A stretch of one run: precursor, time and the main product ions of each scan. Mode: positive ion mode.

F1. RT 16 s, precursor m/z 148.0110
84.050 <100>; 84.086 <97>; 85.052 <10>
86.998 <8>; 105.008 <6>; 118.041 <5>
128.023 <4>; 146.032 <4>; 102.058 <4>
130.093 <4>

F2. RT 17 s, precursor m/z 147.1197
84.049 <100>; 84.086 <95>; 87.050 <5>
102.097 <4>; 133.039 <4>

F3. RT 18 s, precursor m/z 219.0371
162.997 <100>; 119.023 <95>; 147.019 <93>
129.007 <76>; 101.013 <63>; 190.993 <40>
144.987 <39>; 164.997 <37>; 143.023 <33>
131.023 <29>; 137.034 <28>; 161.034 <27>
84.964 <24>; 173.033 <21>

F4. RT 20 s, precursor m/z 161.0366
133.039 <100>; 103.029 <64>; 121.039 <58>
151.048 <50>; 85.020 <33>; 115.029 <32>
86.998 <22>; 105.008 <19>; 123.019 <19>
131.024 <19>; 84.965 <17>; 101.064 <13>
97.018 <13>; 102.098 <12>

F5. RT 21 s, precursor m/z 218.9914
162.998 <100>; 190.992 <47>; 119.024 <45>
84.965 <44>; 147.018 <42>; 129.008 <38>
164.995 <33>; 144.987 <30>; 101.013 <25>
143.024 <23>; 161.032 <20>; 131.023 <19>
126.976 <18>; 163.998 <17>

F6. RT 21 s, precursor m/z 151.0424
86.998 <100>; 105.008 <98>; 128.023 <53>
123.018 <42>; 68.988 <29>; 110.014 <24>
146.034 <23>; 96.994 <21>; 100.029 <18>
82.019 <14>; 118.040 <11>; 88.995 <10>
107.005 <10>; 106.010 <9>

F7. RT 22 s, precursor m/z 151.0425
86.998 <100>; 105.008 <97>; 128.023 <52>
123.018 <43>; 68.988 <35>; 146.034 <24>
100.029 <23>; 110.013 <23>; 96.993 <20>
82.019 <15>; 106.008 <12>; 88.995 <12>
118.039 <12>; 107.005 <12>

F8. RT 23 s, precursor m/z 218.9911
162.998 <100>; 218.987 <56>; 84.965 <49>
190.992 <48>; 147.018 <34>; 129.008 <32>
119.023 <28>; 164.996 <27>; 144.986 <24>
126.977 <23>; 163.998 <22>; 189.040 <20>
101.013 <18>; 135.003 <17>

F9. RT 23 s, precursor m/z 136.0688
119.040 <100>; 136.066 <63>; 92.029 <22>
110.040 <11>; 109.056 <8>; 120.042 <8>
94.044 <6>; 93.050 <4>

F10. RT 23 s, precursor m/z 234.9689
162.998 <100>; 218.986 <66>; 84.965 <59>
190.992 <52>; 98.981 <34>; 164.996 <30>
116.991 <27>; 126.977 <25>; 144.988 <23>
164.000 <23>; 220.982 <22>; 158.933 <21>
176.942 <20>; 192.990 <19>

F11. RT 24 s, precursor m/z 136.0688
119.039 <100>; 136.066 <44>; 92.029 <17>
110.038 <9>; 109.056 <5>; 120.043 <5>
93.050 <5>; 94.044 <4>

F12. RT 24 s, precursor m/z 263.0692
190.992 <100>; 218.988 <99>; 122.076 <60>
173.034 <60>; 147.018 <53>; 162.997 <50>
129.009 <38>; 119.023 <34>; 155.024 <33>
200.976 <32>; 154.971 <29>; 98.982 <25>
161.034 <25>; 131.023 <25>

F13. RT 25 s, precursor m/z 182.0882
91.059 <100>; 136.079 <64>; 123.048 <60>
119.053 <60>; 95.054 <51>; 149.034 <31>
131.023 <22>; 138.995 <20>; 107.053 <14>
173.003 <14>; 120.985 <13>; 157.005 <13>
113.012 <12>; 154.990 <12>

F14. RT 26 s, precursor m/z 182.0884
91.059 <100>; 136.080 <97>; 123.049 <67>
119.054 <64>; 95.055 <59>; 149.034 <35>
107.054 <28>; 131.023 <27>; 138.995 <18>
105.049 <15>; 173.000 <14>; 113.014 <13>
113.968 <10>; 157.004 <10>

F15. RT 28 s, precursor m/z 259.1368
84.086 <100>; 213.127 <52>; 195.116 <51>
170.085 <15>; 84.966 <14>; 168.106 <13>
144.055 <13>; 162.066 <13>; 142.052 <11>
114.060 <9>; 149.034 <8>; 210.988 <8>
131.028 <7>; 254.057 <6>

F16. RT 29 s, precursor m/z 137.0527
119.040 <100>; 137.049 <86>; 110.039 <55>
93.050 <23>; 92.029 <17>; 94.046 <14>
82.045 <11>; 121.043 <8>; 107.053 <7>
91.059 <7>; 120.024 <5>; 120.043 <5>
109.056 <4>; 95.066 <3>

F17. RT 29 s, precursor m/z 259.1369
84.086 <100>; 195.117 <67>; 213.127 <63>
254.056 <20>; 170.085 <17>; 114.058 <17>
131.024 <16>; 168.105 <16>; 142.054 <13>
149.035 <13>; 130.054 <11>; 162.068 <9>
231.041 <9>; 110.073 <9>

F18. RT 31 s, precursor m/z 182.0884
91.059 <100>; 136.080 <84>; 119.054 <62>
123.048 <60>; 95.054 <50>; 107.054 <27>
131.023 <15>; 105.049 <13>; 149.034 <13>
113.013 <9>; 118.069 <8>; 147.049 <7>
113.968 <6>; 135.097 <5>

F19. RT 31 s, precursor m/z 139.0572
137.050 <100>; 110.040 <62>; 119.039 <60>
93.050 <38>; 121.044 <23>; 82.044 <13>
94.042 <12>; 139.056 <11>; 95.065 <10>
103.060 <8>; 112.043 <6>; 92.028 <5>
93.018 <5>; 105.048 <5>

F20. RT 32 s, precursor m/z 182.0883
91.059 <100>; 136.080 <80>; 119.053 <58>
123.048 <50>; 95.054 <38>; 107.054 <19>
149.034 <16>; 105.050 <15>; 131.023 <10>
97.974 <9>; 118.069 <9>; 135.096 <7>
147.046 <7>; 113.014 <6>

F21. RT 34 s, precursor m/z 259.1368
84.086 <100>; 195.117 <51>; 213.126 <42>
170.085 <27>; 254.056 <20>; 168.106 <13>
114.058 <12>; 142.053 <10>; 162.064 <9>
236.048 <7>; 196.117 <7>; 84.050 <6>
144.055 <5>; 85.090 <5>

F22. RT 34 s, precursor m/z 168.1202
84.965 <100>; 134.064 <46>; 95.066 <33>
149.048 <14>; 102.974 <13>; 150.062 <10>
166.074 <8>; 120.986 <8>; 152.074 <7>
124.053 <6>; 124.083 <6>; 106.071 <6>
112.093 <5>; 100.082 <5>

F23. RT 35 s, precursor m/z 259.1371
84.086 <100>; 213.127 <49>; 195.117 <45>
170.086 <24>; 254.059 <19>; 168.106 <16>
142.054 <13>; 114.059 <13>; 130.056 <10>
85.091 <8>; 236.048 <7>; 134.100 <6>
84.050 <5>; 196.119 <5>

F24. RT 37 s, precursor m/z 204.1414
158.132 <100>; 182.984 <58>; 164.975 <22>
138.995 <21>; 157.006 <21>; 173.001 <18>
200.993 <18>; 71.067 <15>; 120.985 <15>
154.989 <12>; 174.990 <12>; 71.054 <11>
136.980 <8>; 84.086 <8>

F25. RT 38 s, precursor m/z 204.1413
158.133 <100>; 182.984 <59>; 204.138 <42>
157.005 <32>; 138.995 <29>; 71.066 <20>
164.974 <20>; 200.994 <18>; 71.055 <18>
120.985 <16>; 174.987 <12>; 154.989 <12>
172.998 <11>; 84.086 <9>

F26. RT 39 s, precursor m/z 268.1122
136.066 <100>; 221.169 <20>; 137.050 <19>
137.111 <19>; 266.191 <10>; 84.085 <9>
122.075 <8>; 110.075 <3>; 235.004 <3>
205.172 <3>

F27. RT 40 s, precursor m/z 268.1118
136.066 <100>; 221.169 <16>; 137.050 <14>
137.112 <12>; 84.086 <9>; 122.076 <7>
266.192 <3>; 110.077 <3>

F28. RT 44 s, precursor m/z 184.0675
148.043 <100>; 97.973 <25>; 166.054 <17>
113.968 <14>; 131.978 <11>; 149.045 <10>
118.948 <9>; 91.059 <9>; 136.956 <9>
138.061 <9>; 95.052 <9>; 136.080 <8>
157.007 <7>; 138.996 <6>

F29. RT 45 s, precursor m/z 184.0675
148.043 <100>; 97.973 <20>; 166.054 <11>
113.968 <10>; 131.979 <10>; 118.946 <9>
91.059 <7>; 138.059 <6>; 138.995 <5>
154.988 <5>; 174.986 <5>; 173.000 <4>
157.006 <4>; 136.959 <4>

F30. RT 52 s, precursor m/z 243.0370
162.058 <100>; 134.065 <30>; 208.031 <26>
236.024 <16>; 163.063 <15>; 238.005 <14>
116.054 <12>; 144.049 <12>; 190.020 <11>
226.043 <10>; 172.011 <10>; 150.058 <9>
218.015 <8>; 199.044 <8>

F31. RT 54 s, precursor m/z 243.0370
162.059 <100>; 226.041 <22>; 208.031 <19>
134.065 <16>; 190.019 <14>; 144.047 <10>
172.010 <8>; 116.054 <7>; 185.045 <7>
238.004 <7>; 236.027 <6>; 200.004 <6>
219.996 <6>; 151.060 <6>

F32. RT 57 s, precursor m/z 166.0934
120.085 <100>; 103.059 <71>; 105.049 <13>
91.058 <7>; 93.075 <7>; 121.089 <6>
104.061 <5>; 84.965 <4>; 95.054 <4>
79.059 <4>; 77.045 <3>

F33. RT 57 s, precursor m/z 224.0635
162.059 <100>; 134.064 <23>; 144.049 <17>
116.054 <14>; 164.037 <7>; 163.062 <6>
106.070 <4>

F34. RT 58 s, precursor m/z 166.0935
120.085 <100>; 103.059 <75>; 105.049 <12>
91.059 <7>; 93.075 <7>; 121.088 <5>
79.060 <5>; 104.062 <4>; 95.054 <4>
77.045 <4>

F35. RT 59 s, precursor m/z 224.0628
162.059 <100>; 134.064 <26>; 144.049 <17>
116.054 <12>; 164.038 <7>; 163.062 <6>
106.069 <3>

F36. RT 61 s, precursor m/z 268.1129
152.061 <100>; 136.066 <14>; 135.034 <10>
153.045 <10>; 244.020 <8>; 198.018 <7>
153.063 <6>; 137.048 <5>; 120.085 <5>
150.059 <5>

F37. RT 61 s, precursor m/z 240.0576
150.059 <100>; 162.057 <24>; 132.047 <14>
179.060 <10>; 134.063 <9>; 136.079 <7>
136.044 <6>; 151.063 <6>; 161.054 <5>
81.039 <5>; 178.055 <4>; 106.033 <4>
96.049 <4>; 104.052 <4>

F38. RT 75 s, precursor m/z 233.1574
216.942 <100>; 198.932 <48>; 168.929 <47>
86.103 <46>; 74.066 <33>; 84.967 <26>
203.942 <25>; 176.939 <22>; 84.086 <22>
230.932 <19>

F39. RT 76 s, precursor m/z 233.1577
216.945 <100>; 198.933 <96>; 86.103 <73>
74.065 <41>; 168.930 <37>; 201.924 <35>
167.922 <33>; 176.944 <32>

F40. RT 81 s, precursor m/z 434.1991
169.101 <100>; 201.073 <47>; 392.182 <39>
323.159 <33>; 127.092 <27>; 374.169 <20>
257.201 <19>; 272.143 <17>; 289.169 <16>
240.177 <16>; 306.135 <16>; 159.063 <14>
389.169 <14>; 151.090 <12>

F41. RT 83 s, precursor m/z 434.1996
169.101 <100>; 201.072 <83>; 392.181 <39>
127.090 <28>; 323.159 <27>; 416.184 <22>
246.031 <19>; 272.144 <19>; 159.061 <18>
374.171 <18>; 289.176 <17>; 306.134 <16>
240.175 <15>; 257.199 <14>

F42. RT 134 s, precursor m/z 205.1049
146.064 <100>; 118.069 <60>; 143.076 <55>
144.085 <43>; 132.085 <25>; 115.060 <18>
174.990 <18>; 130.069 <17>; 142.071 <16>
170.065 <15>; 188.072 <12>; 147.067 <12>
159.095 <12>; 117.065 <12>

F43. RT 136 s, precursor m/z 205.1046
146.064 <100>; 118.070 <68>; 143.076 <39>
144.084 <37>; 142.069 <25>; 132.085 <23>
115.059 <18>; 117.063 <18>; 130.070 <16>
159.097 <13>; 188.075 <13>; 174.988 <12>
170.065 <12>; 91.059 <8>

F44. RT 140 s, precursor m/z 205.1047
146.064 <100>; 118.070 <89>; 144.084 <45>
143.077 <41>; 132.085 <31>; 130.069 <22>
142.070 <20>; 115.059 <18>; 159.096 <17>
188.075 <14>; 170.063 <14>; 117.063 <12>
174.989 <10>; 147.067 <8>

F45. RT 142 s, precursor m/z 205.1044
146.064 <100>; 118.069 <87>; 143.077 <43>
144.085 <39>; 132.085 <23>; 142.069 <21>
170.064 <18>; 115.058 <16>; 130.069 <15>
159.096 <15>; 188.075 <13>; 117.063 <12>
147.068 <6>; 91.058 <5>

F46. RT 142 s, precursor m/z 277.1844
234.955 <100>; 100.080 <49>; 118.090 <33>
252.964 <29>; 216.943 <18>; 198.934 <17>
235.956 <16>; 213.929 <13>; 169.937 <10>
201.932 <8>; 203.064 <7>; 84.964 <6>
83.055 <6>; 203.942 <6>

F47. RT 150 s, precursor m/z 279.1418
136.079 <100>; 116.075 <26>; 118.091 <23>
91.058 <20>; 119.054 <19>; 100.081 <19>
123.083 <11>; 70.071 <10>; 120.086 <7>
235.955 <6>; 82.072 <6>; 168.085 <5>
137.081 <5>; 236.951 <4>

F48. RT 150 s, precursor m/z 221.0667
186.093 <100>; 185.086 <84>; 108.072 <64>
107.065 <21>; 187.096 <7>; 109.074 <7>
169.068 <6>; 170.076 <6>; 176.983 <5>
108.048 <4>; 81.064 <4>; 159.084 <3>
120.088 <3>

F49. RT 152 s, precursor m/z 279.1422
136.080 <100>; 116.076 <32>; 119.054 <27>
91.059 <20>; 70.071 <8>; 137.082 <7>
118.091 <7>; 120.085 <5>; 236.949 <5>
100.080 <4>; 188.094 <4>; 110.077 <4>
120.059 <4>; 144.085 <3>

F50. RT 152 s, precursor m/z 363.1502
304.095 <100>; 278.118 <43>; 260.106 <33>
305.096 <21>; 86.041 <9>; 206.105 <7>
233.096 <6>; 113.076 <6>; 130.090 <5>
264.017 <5>; 188.094 <5>; 276.100 <4>
330.029 <4>; 233.153 <4>

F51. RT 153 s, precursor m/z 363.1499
304.095 <100>; 278.117 <44>; 260.106 <29>
86.041 <15>; 305.098 <14>; 279.117 <6>
205.099 <5>; 233.097 <5>; 111.061 <5>
176.075 <5>; 261.110 <5>; 232.110 <3>
113.074 <3>

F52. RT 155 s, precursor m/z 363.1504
304.096 <100>; 278.116 <44>; 260.106 <34>
86.040 <14>; 305.099 <14>; 279.118 <5>
232.113 <5>; 113.076 <5>; 150.058 <4>
261.109 <4>; 111.060 <4>; 276.101 <4>
219.076 <3>

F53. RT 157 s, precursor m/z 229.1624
116.075 <100>; 86.102 <60>; 70.071 <38>
174.988 <7>; 130.071 <7>; 98.980 <6>
69.076 <5>; 84.086 <5>

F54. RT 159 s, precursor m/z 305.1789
100.080 <100>; 146.086 <42>; 257.036 <26>
239.027 <25>; 303.015 <11>; 259.170 <8>
84.088 <7>; 221.014 <7>; 132.105 <7>
110.075 <6>; 215.145 <6>; 169.140 <5>
136.084 <5>; 82.070 <5>

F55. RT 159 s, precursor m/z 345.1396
302.127 <100>; 284.117 <100>; 132.049 <97>
285.101 <91>; 327.121 <72>; 259.120 <62>
194.070 <36>; 151.064 <32>; 242.093 <30>
150.059 <30>; 257.107 <29>; 110.077 <29>
112.055 <25>; 231.082 <24>

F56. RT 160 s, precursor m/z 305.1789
100.080 <100>; 146.085 <32>; 257.038 <16>
239.025 <15>; 132.106 <9>; 82.070 <9>
259.168 <8>; 303.012 <7>; 84.086 <7>
101.082 <6>; 128.074 <6>; 221.014 <6>
169.136 <6>; 110.075 <4>

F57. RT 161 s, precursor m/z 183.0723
123.048 <100>; 137.064 <69>; 91.059 <26>
119.053 <17>; 109.069 <17>; 174.988 <9>
97.973 <9>; 79.058 <5>; 69.004 <5>
118.949 <5>; 148.042 <5>; 124.050 <5>
165.056 <4>; 133.984 <4>

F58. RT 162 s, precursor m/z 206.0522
178.054 <100>; 132.049 <97>; 160.043 <19>
179.057 <6>; 104.054 <5>; 133.052 <5>

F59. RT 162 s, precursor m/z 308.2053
137.112 <100>; 264.210 <68>; 221.167 <39>
266.189 <37>; 262.194 <13>; 220.183 <11>
265.213 <11>; 222.201 <8>; 239.028 <8>
257.038 <7>; 138.115 <7>; 222.172 <7>
84.086 <6>; 205.174 <5>

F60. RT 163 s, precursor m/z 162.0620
144.048 <100>; 162.059 <42>; 116.053 <22>
89.044 <15>; 145.051 <9>; 144.085 <7>
123.049 <4>

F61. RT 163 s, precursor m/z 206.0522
178.054 <100>; 132.049 <95>; 160.043 <20>
133.052 <8>; 104.054 <7>; 179.057 <6>

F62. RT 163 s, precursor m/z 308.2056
137.111 <100>; 264.210 <68>; 221.168 <38>
266.189 <35>; 262.194 <15>; 220.185 <11>
265.213 <9>; 138.115 <8>; 222.199 <7>
205.174 <6>; 222.171 <6>; 290.191 <5>
84.086 <4>; 267.192 <4>

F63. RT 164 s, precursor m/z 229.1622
116.075 <100>; 86.101 <45>; 70.072 <28>
72.087 <22>; 149.062 <16>; 123.048 <11>
163.078 <8>; 117.077 <5>; 150.068 <5>
121.070 <5>; 136.080 <4>; 84.087 <4>
212.164 <3>; 132.107 <3>

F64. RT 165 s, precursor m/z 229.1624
116.075 <100>; 86.101 <46>; 70.071 <39>
72.087 <19>; 149.064 <18>; 123.049 <15>
163.079 <8>; 117.077 <6>; 84.085 <4>
107.054 <4>; 121.067 <3>

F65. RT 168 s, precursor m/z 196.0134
150.005 <100>; 122.011 <35>; 178.000 <26>
122.994 <22>; 106.033 <16>; 174.985 <15>
135.048 <11>; 168.016 <8>; 94.998 <6>
151.007 <6>; 107.054 <5>; 179.001 <4>
156.976 <4>

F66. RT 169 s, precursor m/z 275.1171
256.193 <100>; 196.174 <60>; 234.955 <39>
238.184 <36>; 220.174 <23>; 184.080 <22>
245.039 <22>; 194.197 <21>; 257.195 <19>
107.055 <19>; 70.070 <15>; 183.035 <15>
206.120 <14>; 165.026 <13>

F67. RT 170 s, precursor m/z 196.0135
150.004 <100>; 122.010 <38>; 122.995 <36>
177.999 <23>; 168.015 <22>; 107.055 <17>
106.033 <16>; 174.989 <13>; 84.085 <13>
135.048 <10>; 95.001 <9>; 151.006 <8>
156.973 <8>; 134.101 <6>

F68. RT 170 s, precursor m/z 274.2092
256.194 <100>; 196.174 <52>; 234.955 <48>
220.173 <28>; 238.183 <27>; 194.193 <18>
257.197 <15>; 252.963 <13>; 70.071 <12>
216.945 <10>; 156.086 <10>; 184.080 <10>
84.087 <9>; 239.184 <9>

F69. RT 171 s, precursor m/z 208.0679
162.059 <100>; 144.049 <22>; 134.064 <16>
116.054 <11>; 148.044 <7>; 163.062 <6>

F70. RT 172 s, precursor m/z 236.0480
162.059 <100>; 144.048 <14>; 134.065 <11>
220.032 <11>; 161.051 <11>; 116.056 <10>
192.036 <9>; 228.059 <7>; 178.054 <6>
210.048 <6>; 133.056 <6>; 208.064 <6>
148.044 <5>; 202.021 <5>

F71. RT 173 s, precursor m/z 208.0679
162.059 <100>; 144.049 <26>; 134.064 <16>
116.054 <13>; 148.044 <8>; 163.062 <6>

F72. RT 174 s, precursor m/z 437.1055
230.046 <100>; 162.059 <23>; 282.031 <13>
231.049 <12>; 264.021 <6>; 208.064 <4>
190.054 <4>

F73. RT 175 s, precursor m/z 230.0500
162.059 <100>; 163.062 <60>; 144.049 <27>
158.100 <26>; 116.054 <22>; 220.033 <16>
145.052 <15>; 208.032 <15>; 210.049 <14>
226.046 <14>; 134.063 <10>; 228.057 <10>
174.026 <9>; 143.077 <9>

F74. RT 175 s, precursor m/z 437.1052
230.046 <100>; 162.059 <28>; 282.031 <15>
231.049 <12>; 264.021 <6>; 190.054 <4>
208.064 <4>; 163.062 <4>

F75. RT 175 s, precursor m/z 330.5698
162.059 <100>; 282.031 <38>; 264.021 <17>
238.042 <14>; 256.052 <13>; 163.062 <10>
220.032 <9>; 202.022 <7>; 210.047 <7>
254.037 <6>; 246.011 <6>; 300.041 <5>
190.054 <5>; 144.048 <5>

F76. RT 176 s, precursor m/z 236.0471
162.059 <100>; 144.049 <17>; 116.054 <13>
220.031 <13>; 134.064 <12>; 210.048 <11>
148.044 <8>; 228.057 <7>; 163.063 <7>
146.063 <7>; 192.036 <7>; 202.019 <6>
174.027 <5>; 208.011 <4>

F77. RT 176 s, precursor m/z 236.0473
162.059 <100>; 144.048 <26>; 134.064 <17>
116.054 <15>; 220.030 <14>; 210.047 <13>
192.036 <10>; 228.057 <10>; 163.063 <9>
202.022 <8>; 148.046 <6>; 217.995 <6>
135.067 <5>; 107.053 <4>

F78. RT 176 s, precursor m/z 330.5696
162.059 <100>; 282.031 <39>; 264.020 <19>
256.052 <14>; 238.042 <14>; 220.031 <11>
163.062 <9>; 246.011 <8>; 202.021 <8>
300.042 <8>; 210.048 <7>; 254.036 <7>
228.057 <5>; 190.053 <5>

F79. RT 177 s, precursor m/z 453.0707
282.031 <100>; 264.021 <43>; 223.075 <34>
162.060 <28>; 195.080 <19>; 300.042 <18>
246.012 <16>; 256.053 <15>; 283.035 <15>
238.042 <14>; 208.062 <9>; 190.053 <8>
220.031 <8>; 273.025 <7>

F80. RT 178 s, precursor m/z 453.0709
282.031 <100>; 264.022 <47>; 223.073 <33>
162.059 <33>; 195.080 <19>; 256.052 <17>
300.042 <13>; 238.043 <13>; 283.032 <11>
246.012 <11>; 220.031 <8>; 202.020 <7>
273.027 <6>; 208.062 <6>

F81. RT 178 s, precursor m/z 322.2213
151.127 <100>; 278.224 <91>; 235.183 <46>
280.206 <42>; 162.060 <20>; 276.210 <20>
234.199 <13>; 279.228 <11>; 152.129 <11>
236.215 <11>; 278.135 <10>; 219.187 <6>
236.185 <6>; 281.204 <6>

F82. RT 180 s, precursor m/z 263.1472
120.085 <100>; 177.064 <23>; 116.076 <22>
221.059 <14>; 103.059 <13>; 247.073 <11>
145.032 <9>; 121.089 <8>; 203.049 <7>
170.065 <6>; 256.051 <5>; 149.064 <5>
91.059 <5>; 117.038 <5>

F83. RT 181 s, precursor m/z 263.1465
120.085 <100>; 116.075 <30>; 103.059 <13>
177.059 <11>; 221.059 <10>; 247.074 <9>
145.030 <8>; 170.063 <7>; 72.087 <7>
121.089 <7>; 110.076 <6>; 162.056 <5>
70.071 <5>; 210.044 <5>

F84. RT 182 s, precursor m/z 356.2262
356.223 <100>; 110.076 <83>; 310.215 <45>
156.081 <41>; 162.057 <13>; 146.062 <12>
95.065 <11>; 197.134 <11>; 311.218 <10>
70.071 <9>; 308.204 <9>; 129.104 <8>
264.021 <7>; 312.229 <7>

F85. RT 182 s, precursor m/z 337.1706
234.128 <100>; 206.121 <18>; 162.060 <17>
235.128 <12>; 129.105 <9>; 279.136 <8>
164.075 <8>; 282.034 <8>; 137.065 <8>
146.063 <8>; 107.053 <7>; 130.071 <7>
136.081 <7>; 110.075 <7>

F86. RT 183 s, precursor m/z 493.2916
155.122 <100>; 476.257 <89>; 464.259 <70>
251.071 <58>; 265.088 <57>; 240.174 <56>
198.164 <54>; 229.207 <48>; 212.179 <47>
282.035 <44>; 477.256 <40>; 215.145 <37>
162.057 <35>; 225.092 <33>

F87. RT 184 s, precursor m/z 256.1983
256.194 <100>; 238.183 <67>; 220.173 <47>
239.186 <7>; 234.956 <5>; 110.075 <4>
221.177 <4>; 110.101 <4>; 96.085 <3>
108.086 <3>; 132.050 <3>; 124.117 <2>
95.088 <2>; 107.091 <2>

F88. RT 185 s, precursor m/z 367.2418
350.211 <100>; 179.122 <83>; 262.194 <30>
330.124 <20>; 84.086 <20>; 304.203 <18>
351.214 <15>; 308.201 <13>; 130.091 <13>
348.135 <12>; 263.180 <10>; 137.076 <9>
182.085 <8>; 180.125 <8>

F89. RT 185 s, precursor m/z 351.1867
248.142 <100>; 129.107 <41>; 331.128 <38>
349.136 <34>; 155.085 <29>; 249.132 <28>
176.074 <26>; 348.134 <16>; 330.122 <15>
84.085 <15>; 132.048 <14>; 245.117 <13>
266.154 <12>; 133.057 <11>

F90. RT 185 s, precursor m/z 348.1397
330.122 <100>; 132.049 <50>; 244.111 <26>
331.125 <13>; 248.144 <12>; 105.061 <9>
216.118 <7>; 133.052 <6>; 245.110 <5>
129.107 <5>; 176.074 <4>; 86.101 <4>

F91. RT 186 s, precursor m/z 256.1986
238.183 <100>; 220.173 <58>; 132.050 <9>
239.187 <9>; 221.176 <7>; 108.086 <7>
96.086 <7>; 122.101 <5>; 212.057 <4>
81.075 <4>; 107.091 <3>; 110.101 <3>
234.954 <3>; 192.180 <3>

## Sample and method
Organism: Mus musculus
MS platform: impact
Treatment: Trypanosoma cruzi infection (CL+Luc)
Extract: 50% methanol
Infection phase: post
Health: Chagas disease (infected)
Method: LC-MS C18 positive ESI, maXis Impact
Latitude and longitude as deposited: 32.84 N, 117.26 W
Material: feces
Time: day 49 post-infection
Tags: Chagas, fecal, Trypanosoma cruzi
